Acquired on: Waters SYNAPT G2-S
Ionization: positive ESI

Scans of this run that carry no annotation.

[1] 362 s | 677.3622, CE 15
mz=178.0151 int=12
mz=188.9899 int=13
mz=223.9494 int=12
mz=239.0884 int=10
mz=314.2361 int=12
mz=392.7170 int=14
mz=414.7688 int=14
mz=439.2493 int=12
mz=444.0627 int=12
mz=470.8966 int=11
mz=497.1208 int=14
mz=499.3409 int=14
mz=503.2873 int=12
mz=504.2917 int=30
mz=550.0272 int=12
mz=569.2696 int=13
mz=614.9103 int=13
mz=677.3649 int=100

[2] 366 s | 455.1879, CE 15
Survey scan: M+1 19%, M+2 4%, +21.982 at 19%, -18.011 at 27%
mz=164.8801 int=7
mz=165.0885 int=3
mz=219.0684 int=3
mz=277.1794 int=4
mz=278.1757 int=3
mz=279.1565 int=100
mz=279.1959 int=24
mz=280.1597 int=6
mz=281.1661 int=3
mz=283.0079 int=4
mz=283.0185 int=3
mz=301.0159 int=3
mz=309.8431 int=3
mz=337.0944 int=5
mz=354.0184 int=6
mz=415.1183 int=3
mz=422.0942 int=3
mz=455.1886 int=8

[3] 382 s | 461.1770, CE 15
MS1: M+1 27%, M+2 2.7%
mz=115.0547 int=7
mz=131.0854 int=4
mz=132.0566 int=3
mz=137.0606 int=23
mz=143.0489 int=8
mz=144.0573 int=4
mz=147.0847 int=3
mz=160.0526 int=5
mz=161.0588 int=7
mz=169.0645 int=6
mz=171.0444 int=12
mz=175.0761 int=10
mz=188.0452 int=3
mz=188.0496 int=4
mz=203.0700 int=100
mz=204.0732 int=10
mz=288.1590 int=63
mz=289.1622 int=6

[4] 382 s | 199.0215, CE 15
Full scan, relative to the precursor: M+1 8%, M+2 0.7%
mz=103.0539 int=44
mz=114.1252 int=20
mz=114.1314 int=20
mz=116.0580 int=22
mz=128.0599 int=100
mz=128.0645 int=59
mz=131.0826 int=73
mz=141.0729 int=56
mz=141.9799 int=20
mz=145.1008 int=27
mz=157.1028 int=79
mz=159.0449 int=31
mz=169.1024 int=53
mz=170.1100 int=52
mz=171.0834 int=36
mz=171.1886 int=39
mz=190.0603 int=29
mz=196.0897 int=29

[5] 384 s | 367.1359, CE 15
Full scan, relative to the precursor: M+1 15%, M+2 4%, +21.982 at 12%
mz=105.0707 int=16
mz=108.0792 int=52
mz=111.0360 int=17
mz=142.0240 int=36
mz=173.0296 int=88
mz=174.9031 int=17
mz=196.8933 int=19
mz=247.1371 int=25
mz=254.3159 int=17
mz=293.0437 int=18
mz=293.8278 int=23
mz=298.3055 int=18
mz=305.1792 int=20
mz=327.8682 int=100
mz=341.3355 int=17
mz=352.7275 int=17
mz=357.7868 int=17
mz=360.8304 int=17

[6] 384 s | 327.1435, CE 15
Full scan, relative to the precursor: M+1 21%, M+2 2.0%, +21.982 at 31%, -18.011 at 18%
mz=107.0501 int=68
mz=123.1154 int=66
mz=123.1193 int=100
mz=127.0540 int=65
mz=131.0843 int=54
mz=133.1047 int=61
mz=135.0448 int=79
mz=141.0157 int=80
mz=143.0849 int=69
mz=145.0979 int=64
mz=152.0334 int=50
mz=171.1160 int=68
mz=177.8672 int=55
mz=185.0930 int=61
mz=227.8858 int=76
mz=235.0972 int=60
mz=249.1116 int=61
mz=281.1505 int=100

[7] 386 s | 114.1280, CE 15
mz=113.4149 int=100

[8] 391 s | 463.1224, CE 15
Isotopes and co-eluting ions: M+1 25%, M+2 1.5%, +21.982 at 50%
mz=121.1028 int=42
mz=156.0935 int=39
mz=159.1186 int=100
mz=169.1012 int=33
mz=177.1656 int=43
mz=183.1200 int=38
mz=185.1327 int=40
mz=203.1090 int=37
mz=209.1319 int=52
mz=223.1456 int=40
mz=227.1464 int=30
mz=263.1764 int=43
mz=319.2396 int=49
mz=337.2521 int=96
mz=412.2886 int=57
mz=426.2664 int=30
mz=448.1719 int=45
mz=448.1831 int=52

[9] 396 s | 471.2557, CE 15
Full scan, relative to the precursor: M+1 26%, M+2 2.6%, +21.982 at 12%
mz=131.0849 int=3
mz=159.0761 int=4
mz=164.1709 int=3
mz=232.0643 int=3
mz=237.1160 int=5
mz=253.1148 int=3
mz=253.1934 int=3
mz=294.2084 int=5
mz=295.2234 int=100
mz=296.2236 int=17
mz=296.2323 int=8
mz=297.2477 int=4
mz=299.1611 int=4
mz=347.1463 int=3
mz=369.1218 int=3
mz=420.1243 int=3
mz=442.8329 int=4
mz=471.2555 int=9

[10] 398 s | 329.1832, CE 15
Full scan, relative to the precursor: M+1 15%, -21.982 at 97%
mz=131.0856 int=86
mz=147.1167 int=52
mz=149.0994 int=56
mz=157.0993 int=61
mz=158.1005 int=80
mz=159.1167 int=58
mz=160.9674 int=65
mz=169.1025 int=72
mz=182.8787 int=100
mz=197.1337 int=89
mz=225.0958 int=70
mz=226.0633 int=65
mz=241.0811 int=77
mz=247.1491 int=72
mz=274.0916 int=85
mz=285.0722 int=61
mz=292.0994 int=65
mz=315.1579 int=73

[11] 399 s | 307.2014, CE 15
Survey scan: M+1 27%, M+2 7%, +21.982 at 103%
mz=107.0840 int=48
mz=141.0661 int=46
mz=148.9916 int=59
mz=149.0958 int=67
mz=151.0612 int=78
mz=168.1812 int=67
mz=170.9867 int=57
mz=191.1398 int=46
mz=207.8789 int=81
mz=209.8727 int=76
mz=211.1531 int=53
mz=219.1346 int=68
mz=220.0711 int=48
mz=223.0937 int=49
mz=223.1038 int=100
mz=224.9969 int=81
mz=245.1759 int=45
mz=305.1561 int=62

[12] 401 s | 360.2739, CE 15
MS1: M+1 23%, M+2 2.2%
mz=121.0611 int=44
mz=128.0625 int=52
mz=130.0861 int=50
mz=138.1359 int=67
mz=141.0714 int=80
mz=156.8931 int=44
mz=167.8795 int=89
mz=199.2106 int=59
mz=205.0932 int=48
mz=211.1475 int=45
mz=225.1187 int=86
mz=228.1721 int=44
mz=235.0973 int=45
mz=240.9338 int=50
mz=241.1983 int=47
mz=285.1517 int=70
mz=315.2003 int=100
mz=328.1664 int=48

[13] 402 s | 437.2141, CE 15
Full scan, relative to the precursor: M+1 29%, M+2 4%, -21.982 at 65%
mz=121.0639 int=36
mz=121.1027 int=27
mz=139.0239 int=23
mz=146.0610 int=98
mz=161.1307 int=29
mz=217.0332 int=32
mz=229.0856 int=40
mz=237.9443 int=25
mz=258.8868 int=21
mz=261.1426 int=82
mz=261.1820 int=100
mz=263.1629 int=76
mz=263.1879 int=27
mz=263.2008 int=30
mz=265.1767 int=28
mz=273.1052 int=23
mz=355.0912 int=28
mz=437.2120 int=54

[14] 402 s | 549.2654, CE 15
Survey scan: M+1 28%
mz=145.1036 int=28
mz=186.0113 int=21
mz=190.0973 int=20
mz=199.1474 int=30
mz=260.7640 int=20
mz=283.1630 int=20
mz=357.1743 int=21
mz=371.1724 int=20
mz=373.1957 int=24
mz=373.2365 int=43
mz=374.2363 int=29
mz=375.1171 int=26
mz=375.1871 int=44
mz=375.1969 int=35
mz=375.2177 int=100
mz=431.9152 int=30
mz=535.2473 int=22
mz=549.2617 int=28

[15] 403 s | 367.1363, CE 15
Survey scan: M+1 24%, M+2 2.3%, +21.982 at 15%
mz=114.9843 int=47
mz=116.9968 int=79
mz=117.0726 int=76
mz=119.0877 int=64
mz=125.0764 int=68
mz=128.0660 int=59
mz=143.9949 int=45
mz=147.0454 int=47
mz=182.1125 int=47
mz=187.0780 int=52
mz=199.0233 int=97
mz=199.1484 int=62
mz=211.1467 int=100
mz=253.1924 int=48
mz=275.2129 int=56
mz=285.0982 int=58
mz=285.1224 int=50
mz=349.2840 int=64

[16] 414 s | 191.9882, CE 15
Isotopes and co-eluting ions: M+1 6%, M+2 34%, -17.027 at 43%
mz=103.0548 int=30
mz=120.0545 int=31
mz=123.0786 int=38
mz=135.0457 int=47
mz=135.0799 int=48
mz=135.1170 int=100
mz=151.0544 int=66
mz=167.0845 int=38
mz=176.1083 int=52
mz=178.0764 int=30
mz=179.0762 int=64

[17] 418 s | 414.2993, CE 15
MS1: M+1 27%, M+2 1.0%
mz=131.0857 int=95
mz=132.0900 int=75
mz=133.1033 int=62
mz=135.1153 int=58
mz=145.1012 int=75
mz=147.1178 int=75
mz=159.1195 int=70
mz=171.1187 int=46
mz=185.1346 int=70
mz=187.1482 int=88
mz=215.1811 int=69
mz=239.1629 int=99
mz=240.1649 int=47
mz=241.1951 int=67
mz=339.2610 int=96
mz=339.2704 int=100
mz=340.2673 int=48
mz=414.3012 int=69

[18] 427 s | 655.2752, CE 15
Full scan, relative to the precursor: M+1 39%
mz=220.8726 int=18
mz=317.1742 int=22
mz=355.0973 int=18
mz=395.1787 int=22
mz=415.9783 int=20
mz=464.2080 int=26
mz=467.0009 int=23
mz=480.3037 int=26
mz=503.1060 int=17
mz=517.1914 int=18
mz=517.2132 int=21
mz=525.5078 int=17
mz=550.6161 int=37
mz=614.1827 int=25
mz=623.1172 int=24
mz=637.2675 int=23
mz=637.4377 int=24
mz=655.2722 int=100

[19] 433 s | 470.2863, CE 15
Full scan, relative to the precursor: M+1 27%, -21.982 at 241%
mz=395.2561 int=2
mz=470.2865 int=100

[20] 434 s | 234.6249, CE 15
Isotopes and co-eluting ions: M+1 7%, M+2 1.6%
mz=108.9617 int=36
mz=119.0864 int=22
mz=134.0988 int=36
mz=135.9843 int=30
mz=144.0734 int=33
mz=145.0879 int=33
mz=149.0049 int=37
mz=149.0822 int=34
mz=151.0743 int=26
mz=152.0590 int=28
mz=166.0765 int=31
mz=168.9013 int=100
mz=189.1041 int=31
mz=189.1696 int=71
mz=191.1301 int=52
mz=213.9243 int=23
mz=214.8604 int=35
mz=221.1163 int=47

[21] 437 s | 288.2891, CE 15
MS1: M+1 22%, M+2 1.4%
mz=102.0592 int=21
mz=106.0864 int=28
mz=109.8921 int=27
mz=128.0325 int=21
mz=133.8367 int=24
mz=133.9227 int=23
mz=134.9564 int=31
mz=143.0861 int=19
mz=145.1219 int=23
mz=173.1191 int=26
mz=181.1596 int=19
mz=204.1751 int=23
mz=221.8447 int=21
mz=275.1649 int=25
mz=276.8883 int=22
mz=278.2146 int=21
mz=285.2176 int=25
mz=288.2863 int=100

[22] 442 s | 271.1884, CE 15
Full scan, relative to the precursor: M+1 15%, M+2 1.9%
mz=105.0694 int=36
mz=115.9966 int=44
mz=132.9053 int=44
mz=141.0672 int=86
mz=144.0913 int=67
mz=146.1084 int=34
mz=148.0884 int=41
mz=152.0616 int=36
mz=161.1310 int=100
mz=169.1046 int=52
mz=171.1163 int=34
mz=173.1307 int=40
mz=192.7863 int=31
mz=196.1207 int=33
mz=197.1347 int=33
mz=202.0963 int=47
mz=230.0681 int=42
mz=255.2144 int=47

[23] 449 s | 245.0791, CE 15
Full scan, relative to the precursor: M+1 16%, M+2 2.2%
mz=124.0853 int=44
mz=144.9955 int=51
mz=146.0569 int=84
mz=146.0945 int=47
mz=154.0535 int=47
mz=167.0270 int=37
mz=167.0397 int=44
mz=174.1387 int=46
mz=187.1496 int=53
mz=209.9758 int=44
mz=211.8618 int=51
mz=235.0070 int=100

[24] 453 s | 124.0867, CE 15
mz=114.7749 int=100

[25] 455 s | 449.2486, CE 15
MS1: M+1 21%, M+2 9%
mz=156.0383 int=13
mz=200.0601 int=8
mz=235.1208 int=7
mz=253.1992 int=5
mz=257.2201 int=10
mz=260.0267 int=6
mz=263.1275 int=7
mz=310.2666 int=6
mz=356.3073 int=8
mz=365.2010 int=5
mz=373.1238 int=7
mz=373.1945 int=8
mz=431.2294 int=5
mz=431.2383 int=30
mz=431.2519 int=9
mz=432.2425 int=8
mz=432.2517 int=10
mz=449.2473 int=100

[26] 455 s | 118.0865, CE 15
mz=100.8498 int=100

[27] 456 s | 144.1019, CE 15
mz=106.0651 int=100

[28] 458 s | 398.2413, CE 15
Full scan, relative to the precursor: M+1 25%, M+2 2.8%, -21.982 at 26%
mz=398.2413 int=100

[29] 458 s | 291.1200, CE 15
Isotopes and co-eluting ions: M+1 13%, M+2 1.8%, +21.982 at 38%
mz=107.0636 int=17
mz=125.0714 int=83
mz=126.0521 int=15
mz=126.0571 int=52
mz=126.0716 int=18
mz=130.0787 int=15
mz=181.1332 int=79
mz=191.1162 int=52
mz=208.1443 int=100
mz=209.1279 int=85
mz=210.1102 int=17
mz=210.1381 int=18
mz=218.1303 int=75
mz=219.1125 int=22
mz=219.1299 int=28
mz=220.1165 int=17
mz=257.2184 int=16
mz=288.7224 int=18

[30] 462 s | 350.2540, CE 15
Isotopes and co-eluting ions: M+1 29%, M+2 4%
mz=105.0716 int=51
mz=115.0555 int=100
mz=116.0699 int=42
mz=135.1144 int=44
mz=143.0503 int=44
mz=143.0917 int=43
mz=148.1126 int=49
mz=158.1203 int=73
mz=171.1207 int=78
mz=202.0487 int=64
mz=205.0760 int=36
mz=224.1310 int=85
mz=246.0705 int=38
mz=269.1889 int=38
mz=314.2092 int=65
mz=314.3104 int=38
mz=318.1698 int=53
mz=328.3095 int=67

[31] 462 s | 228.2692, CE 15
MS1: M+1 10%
mz=120.0568 int=82
mz=133.0522 int=71
mz=171.0750 int=82
mz=190.0476 int=64
mz=190.0974 int=75
mz=203.1072 int=100

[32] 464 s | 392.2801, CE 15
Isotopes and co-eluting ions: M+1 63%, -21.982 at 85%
mz=107.0863 int=48
mz=123.0822 int=32
mz=136.1176 int=50
mz=140.9617 int=27
mz=149.0250 int=100
mz=199.1456 int=41
mz=201.0921 int=34
mz=217.0518 int=48
mz=237.1329 int=77
mz=265.0016 int=36
mz=326.2021 int=30
mz=333.1326 int=70
mz=340.1486 int=36
mz=350.2391 int=34
mz=364.2179 int=30
mz=376.2637 int=25

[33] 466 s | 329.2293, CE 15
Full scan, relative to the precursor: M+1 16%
mz=114.0149 int=10
mz=183.0787 int=9
mz=196.0035 int=7
mz=201.0377 int=13
mz=201.9793 int=6
mz=205.8416 int=7
mz=244.0866 int=7
mz=244.8405 int=10
mz=289.1281 int=35
mz=289.9445 int=11
mz=300.1217 int=8
mz=304.0154 int=12
mz=305.6996 int=15
mz=310.3729 int=8
mz=320.0768 int=6
mz=329.2322 int=100

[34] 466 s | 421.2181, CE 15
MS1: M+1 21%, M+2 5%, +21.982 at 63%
mz=149.0652 int=45
mz=160.0746 int=45
mz=163.0366 int=47
mz=175.1443 int=53
mz=196.1252 int=43
mz=199.0225 int=49
mz=200.0230 int=62
mz=213.1362 int=60
mz=214.8435 int=60
mz=240.8786 int=62
mz=242.0803 int=100
mz=245.1835 int=47
mz=283.2337 int=57
mz=301.1375 int=45
mz=326.1266 int=49
mz=346.7976 int=45
mz=417.6789 int=77
mz=421.2180 int=47

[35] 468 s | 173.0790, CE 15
mz=103.0539 int=100
mz=117.0599 int=52
mz=121.0405 int=52
mz=132.0564 int=34
mz=144.0776 int=47
mz=145.0878 int=49
mz=158.0980 int=37

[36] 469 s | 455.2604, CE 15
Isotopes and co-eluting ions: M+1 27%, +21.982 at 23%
mz=143.8789 int=25
mz=168.8669 int=16
mz=195.9630 int=20
mz=232.0275 int=16
mz=235.8450 int=18
mz=257.8855 int=14
mz=279.2284 int=100
mz=281.1470 int=24
mz=281.2444 int=36
mz=292.6908 int=26
mz=306.1954 int=15
mz=308.0609 int=20
mz=325.2009 int=28
mz=330.0975 int=16
mz=363.2300 int=19
mz=412.1570 int=25
mz=416.0602 int=16
mz=448.7867 int=19

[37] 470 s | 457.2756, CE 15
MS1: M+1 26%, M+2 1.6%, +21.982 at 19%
mz=166.0976 int=23
mz=168.1381 int=35
mz=220.1064 int=22
mz=227.1758 int=22
mz=253.2215 int=19
mz=256.9513 int=19
mz=261.0780 int=19
mz=281.1474 int=100
mz=284.2537 int=32
mz=287.1201 int=50
mz=307.1445 int=20
mz=339.7708 int=22
mz=351.1976 int=20
mz=372.1984 int=21
mz=373.0626 int=23
mz=397.9925 int=35
mz=434.3952 int=30
mz=435.3141 int=20

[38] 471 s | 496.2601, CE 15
mz=174.0983 int=16
mz=184.8882 int=14
mz=209.1035 int=18
mz=223.0021 int=23
mz=223.1699 int=15
mz=240.1981 int=26
mz=319.2557 int=14
mz=328.7725 int=15
mz=346.7921 int=19
mz=352.1158 int=19
mz=373.1310 int=14
mz=375.1906 int=19
mz=375.8038 int=18
mz=400.9148 int=49
mz=455.1726 int=35
mz=472.2351 int=25
mz=484.5636 int=40
mz=496.2592 int=100

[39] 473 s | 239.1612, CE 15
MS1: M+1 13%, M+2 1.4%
mz=132.0903 int=67
mz=141.0723 int=71
mz=158.8825 int=100
mz=192.1378 int=58
mz=200.1053 int=100
mz=223.0762 int=92

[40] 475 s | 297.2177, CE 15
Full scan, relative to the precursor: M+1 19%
mz=122.9742 int=64
mz=136.9314 int=44
mz=154.0739 int=42
mz=157.8608 int=53
mz=165.9765 int=50
mz=166.8798 int=42
mz=173.9830 int=69
mz=209.0170 int=100
mz=242.1665 int=53
mz=257.1132 int=56
mz=264.8673 int=81

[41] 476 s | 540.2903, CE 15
mz=157.9525 int=27
mz=184.8884 int=50
mz=193.0739 int=48
mz=200.8670 int=42
mz=203.0340 int=27
mz=203.1456 int=32
mz=222.9093 int=23
mz=269.2712 int=100
mz=323.2002 int=23
mz=332.0552 int=35
mz=398.1792 int=30
mz=410.8331 int=27
mz=424.8087 int=36
mz=466.2995 int=24
mz=496.8887 int=23
mz=499.2258 int=55
mz=500.0222 int=26
mz=500.2374 int=65

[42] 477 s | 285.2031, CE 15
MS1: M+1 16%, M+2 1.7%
mz=148.9612 int=29
mz=151.1495 int=32
mz=151.8111 int=26
mz=175.8183 int=24
mz=191.8795 int=50
mz=196.9532 int=26
mz=200.1426 int=28
mz=203.1771 int=33
mz=215.2088 int=49
mz=227.8465 int=57
mz=230.9402 int=25
mz=242.1125 int=30
mz=265.8179 int=27
mz=268.0818 int=25
mz=270.9883 int=32
mz=275.0674 int=49
mz=275.3076 int=30
mz=285.2028 int=100

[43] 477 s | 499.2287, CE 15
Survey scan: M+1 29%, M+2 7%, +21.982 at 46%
mz=131.0847 int=43
mz=183.0138 int=52
mz=261.0457 int=43
mz=282.2224 int=47
mz=323.1949 int=79
mz=325.0557 int=43
mz=330.8305 int=49
mz=356.0195 int=100
mz=366.4432 int=58
mz=387.2034 int=45
mz=388.3747 int=51
mz=395.9742 int=57
mz=430.4533 int=53
mz=440.2507 int=66
mz=457.8762 int=55
mz=471.3711 int=60
mz=488.9560 int=53
mz=493.2327 int=87

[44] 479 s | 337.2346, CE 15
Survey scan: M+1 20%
mz=123.0258 int=12
mz=129.0559 int=17
mz=166.9769 int=9
mz=200.8596 int=15
mz=215.1074 int=8
mz=216.7821 int=7
mz=237.8632 int=9
mz=250.8307 int=13
mz=259.3159 int=9
mz=277.2133 int=9
mz=310.0764 int=8
mz=337.2360 int=100

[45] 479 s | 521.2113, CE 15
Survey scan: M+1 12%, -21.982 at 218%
mz=160.0769 int=36
mz=276.8232 int=47
mz=290.8542 int=38
mz=302.2911 int=33
mz=302.8315 int=45
mz=329.1104 int=38
mz=341.0479 int=33
mz=349.1762 int=66
mz=375.7457 int=53
mz=398.1408 int=100
mz=409.1577 int=59
mz=420.8221 int=76
mz=441.1544 int=45
mz=441.3636 int=64
mz=470.5553 int=79
mz=505.8188 int=59
mz=507.2010 int=52
mz=508.7434 int=41

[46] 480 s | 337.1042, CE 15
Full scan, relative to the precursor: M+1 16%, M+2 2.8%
mz=110.1265 int=23
mz=113.9672 int=21
mz=119.0855 int=28
mz=160.9837 int=31
mz=173.0961 int=21
mz=177.9315 int=30
mz=180.1405 int=24
mz=217.8815 int=38
mz=254.8603 int=23
mz=261.2976 int=21
mz=284.7260 int=43
mz=284.7364 int=37
mz=284.7807 int=52
mz=297.3084 int=28
mz=317.9836 int=37
mz=325.7001 int=22
mz=329.2994 int=21
mz=337.1048 int=100

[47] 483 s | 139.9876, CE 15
mz=133.3740 int=100

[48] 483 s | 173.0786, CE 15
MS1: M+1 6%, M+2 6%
mz=102.0574 int=54
mz=130.0762 int=63
mz=132.0548 int=54
mz=140.0788 int=100
mz=144.0831 int=74

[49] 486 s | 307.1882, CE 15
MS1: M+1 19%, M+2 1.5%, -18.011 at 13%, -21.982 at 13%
mz=128.0623 int=26
mz=132.8854 int=45
mz=152.1454 int=47
mz=154.0486 int=27
mz=159.0781 int=31
mz=166.0819 int=27
mz=190.0647 int=69
mz=196.9594 int=39
mz=205.1470 int=24
mz=212.8457 int=31
mz=218.0585 int=44
mz=228.2541 int=27
mz=260.9869 int=60
mz=262.9504 int=48
mz=267.1764 int=100
mz=270.9453 int=27
mz=292.0284 int=56
mz=295.3105 int=47

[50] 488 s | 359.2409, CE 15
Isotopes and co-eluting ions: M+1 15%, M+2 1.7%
mz=118.0822 int=2
mz=119.8380 int=2
mz=137.9361 int=2
mz=151.8453 int=2
mz=153.8174 int=2
mz=231.8306 int=2
mz=250.1384 int=1
mz=254.1400 int=2
mz=261.8975 int=2
mz=268.2567 int=2
mz=280.0101 int=1
mz=304.0728 int=2
mz=307.1117 int=3
mz=310.8910 int=1
mz=318.2674 int=2
mz=335.9835 int=2
mz=353.7419 int=2
mz=359.2406 int=100

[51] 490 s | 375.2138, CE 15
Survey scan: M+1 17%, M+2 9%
mz=105.0697 int=100
mz=112.0192 int=41
mz=191.1113 int=45
mz=204.0805 int=48
mz=220.9876 int=57
mz=239.8801 int=66
mz=253.1450 int=50
mz=255.2287 int=45
mz=285.9980 int=39
mz=287.1388 int=68
mz=312.9363 int=48
mz=323.2323 int=73
mz=325.2495 int=50
mz=331.1887 int=82
mz=350.2433 int=57
mz=354.1819 int=34
mz=360.0176 int=41

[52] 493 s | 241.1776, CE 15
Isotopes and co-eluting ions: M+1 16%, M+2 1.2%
mz=100.1253 int=48
mz=106.9174 int=100
mz=112.9306 int=48
mz=120.0555 int=67
mz=126.8999 int=48
mz=132.8515 int=48
mz=133.0799 int=49
mz=134.0442 int=79
mz=150.9506 int=93
mz=154.2038 int=52
mz=156.0438 int=52
mz=166.0768 int=48
mz=170.0379 int=67
mz=175.1958 int=49
mz=186.8085 int=51
mz=187.1246 int=56
mz=201.0196 int=49
mz=215.8730 int=51

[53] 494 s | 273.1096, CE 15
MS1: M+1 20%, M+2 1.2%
mz=109.0789 int=69
mz=110.0971 int=63
mz=111.0744 int=75
mz=120.0826 int=56
mz=165.1182 int=100
mz=169.0916 int=42
mz=173.0933 int=44
mz=175.0421 int=53
mz=182.0942 int=72
mz=218.1859 int=78
mz=258.0505 int=50
mz=262.0671 int=42

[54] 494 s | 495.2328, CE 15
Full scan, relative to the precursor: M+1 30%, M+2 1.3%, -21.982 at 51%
mz=134.0577 int=23
mz=135.0760 int=25
mz=142.9462 int=21
mz=182.8008 int=20
mz=184.0770 int=21
mz=187.0637 int=26
mz=222.9106 int=24
mz=297.0088 int=30
mz=301.0389 int=20
mz=323.8293 int=17
mz=338.8367 int=19
mz=344.7559 int=19
mz=402.8163 int=19
mz=417.2103 int=38
mz=445.7780 int=34
mz=491.2777 int=29
mz=492.9903 int=47
mz=495.2356 int=100

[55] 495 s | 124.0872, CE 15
mz=124.0856 int=100

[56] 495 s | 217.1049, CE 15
mz=115.0190 int=74
mz=121.1032 int=47
mz=127.0532 int=64
mz=134.1091 int=43
mz=137.1073 int=50
mz=143.0396 int=48
mz=154.0600 int=52
mz=175.0243 int=57
mz=176.1040 int=100
mz=192.0908 int=36
mz=192.1764 int=45
mz=201.0498 int=52

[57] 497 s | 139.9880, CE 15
mz=106.9362 int=31
mz=113.8630 int=31
mz=117.9208 int=33
mz=127.0378 int=32
mz=128.1711 int=39
mz=129.1180 int=59
mz=129.8492 int=49
mz=136.1062 int=100
mz=137.9618 int=71

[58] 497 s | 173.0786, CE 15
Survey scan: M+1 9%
mz=113.9904 int=100
mz=116.0626 int=71
mz=144.0841 int=100
mz=146.9921 int=75
mz=156.0820 int=96

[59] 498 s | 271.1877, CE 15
mz=119.0578 int=49
mz=129.0658 int=40
mz=132.0127 int=68
mz=155.0886 int=100
mz=156.0710 int=79
mz=161.0370 int=34
mz=170.0957 int=55
mz=193.9515 int=32
mz=196.0768 int=34
mz=228.0102 int=49
mz=230.1149 int=34
mz=231.1019 int=32
mz=252.0644 int=49

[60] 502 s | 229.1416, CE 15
mz=101.9629 int=48
mz=103.9652 int=28
mz=105.0682 int=30
mz=124.0868 int=100
mz=148.0870 int=26
mz=151.0388 int=28
mz=152.0711 int=30
mz=165.7991 int=39
mz=170.0270 int=52
